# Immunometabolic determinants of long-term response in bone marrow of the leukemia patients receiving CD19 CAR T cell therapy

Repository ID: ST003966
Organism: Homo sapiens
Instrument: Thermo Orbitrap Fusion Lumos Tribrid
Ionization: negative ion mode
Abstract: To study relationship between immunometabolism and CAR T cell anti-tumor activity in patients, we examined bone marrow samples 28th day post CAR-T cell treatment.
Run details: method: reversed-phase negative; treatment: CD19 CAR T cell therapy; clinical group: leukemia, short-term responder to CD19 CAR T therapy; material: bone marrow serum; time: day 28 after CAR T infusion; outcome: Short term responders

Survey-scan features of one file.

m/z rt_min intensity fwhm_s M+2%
248.9868 1.37 1.4e6 4 -
146.0459 1.38 1.9e6 3 -
197.8080 1.43 1.1e7 5 46
195.8112 1.43 8.6e6 5 -
112.9857 1.43 2.3e6 14 -
243.0623 1.43 8.9e6 3 2
205.8398 1.44 3.9e6 4 94
215.8685 1.44 1.6e6 4 -
198.9364 1.45 2.5e6 5 -
235.9262 1.45 1.6e6 5 -
257.8192 1.45 1.3e6 5 -
255.8223 1.46 1.4e6 5 -
224.9797 1.47 2.2e6 4 29
335.0494 1.48 1.3e8 2 2
357.0313 1.48 3.4e7 2 -
266.9463 1.48 6.8e6 3 3
547.0417 1.48 3.6e6 2 -
124.0152 1.48 2.2e6 2 -
167.0210 1.49 3.2e8 3 1
173.9866 1.49 7.0e6 2 -
168.0181 1.49 3.7e6 3 -
183.0160 1.49 2.6e6 5 -
477.9926 1.49 2.0e6 2 -
391.0011 1.50 7.2e6 2 7
279.0346 1.50 2.6e6 2 -
145.0143 1.50 2.4e6 3 -
135.0313 1.50 2.1e6 2 -
399.9960 1.50 1.8e6 2 -
313.0047 1.51 4.9e6 3 6
243.9681 1.51 3.4e6 3 -
133.0507 1.51 3.1e6 3 -
197.0681 1.51 1.9e6 4 -
231.9676 1.52 6.8e6 3 1
201.0381 1.52 6.7e6 3 1
268.9782 1.52 3.6e6 3 6
334.9867 1.52 2.9e6 3 7
146.9831 1.52 2.0e6 4 35
255.8223 1.52 1.8e6 4 -
257.8193 1.52 1.7e6 4 -
242.9791 1.52 1.5e6 3 -
197.8080 1.53 7.9e6 4 48
195.8111 1.53 6.6e6 4 -
213.8893 1.53 3.2e6 4 -
215.8863 1.53 2.1e6 4 -
157.8632 1.53 1.8e6 4 -
157.0120 1.53 1.6e6 5 -
125.8732 1.53 1.4e6 2 -
413.0793 1.60 2.9e6 5 5
283.9330 1.60 1.6e6 6 -
195.0448 1.61 6.2e7 6 2
293.9620 1.61 2.5e6 6 -
409.0542 1.61 2.5e6 5 4
194.0388 1.61 1.8e6 6 -
444.0088 1.61 1.7e6 5 6
114.0276 1.61 1.7e6 5 -
435.0140 1.61 1.4e6 5 7
191.0199 1.62 2.6e7 5 1
151.0263 1.62 1.9e6 2 -
111.0089 1.62 1.6e6 5 -
439.9837 1.62 1.5e6 5 4
113.0214 1.62 1.4e6 6 -
128.0353 1.66 3.1e7 3 -
180.0667 1.66 4.1e6 3 -
243.0623 1.66 3.3e6 2 -
279.0389 1.66 2.5e6 2 -
383.1225 1.66 1.5e6 2 -
112.9855 1.69 1.2e8 6 -
226.9785 1.69 2.8e6 4 -
248.9604 1.70 3.0e6 5 -
198.9363 1.72 4.5e6 13 -
235.9262 1.72 2.1e6 13 -
273.8272 1.72 1.5e6 6 100
112.9857 1.79 3.8e7 2 -
197.8080 1.79 4.3e6 11 46
195.8111 1.79 3.6e6 10 1
265.9669 1.79 1.4e6 7 -
228.9772 1.80 2.9e6 6 -
121.0443 1.80 1.1e8 3 1
265.0780 1.80 1.0e7 3 2
296.0077 1.80 5.3e6 3 -
281.8860 1.80 5.3e6 4 92
305.0235 1.80 4.2e6 3 7
245.9094 1.80 3.1e6 5 59
327.0055 1.80 2.3e6 4 6
285.8801 1.80 1.4e6 5 11
120.0386 1.81 2.2e6 3 -
240.9939 1.81 1.3e6 6 4
117.0194 1.83 1.4e6 3 -
205.8398 1.93 1.4e6 9 -
207.8367 1.93 1.3e6 9 32
224.0790 2.03 3.9e6 4 -
284.0254 2.08 3.3e6 5 6
197.8081 2.16 1.5e6 22 -
116.9286 2.23 3.1e6 3 -
116.9286 2.33 3.1e6 24 -
445.0926 2.56 1.5e6 6 3
210.9727 2.61 1.5e6 5 7
116.9286 2.69 2.4e6 2 -
116.9287 2.75 2.3e6 3 -
181.0368 3.05 3.5e6 5 -
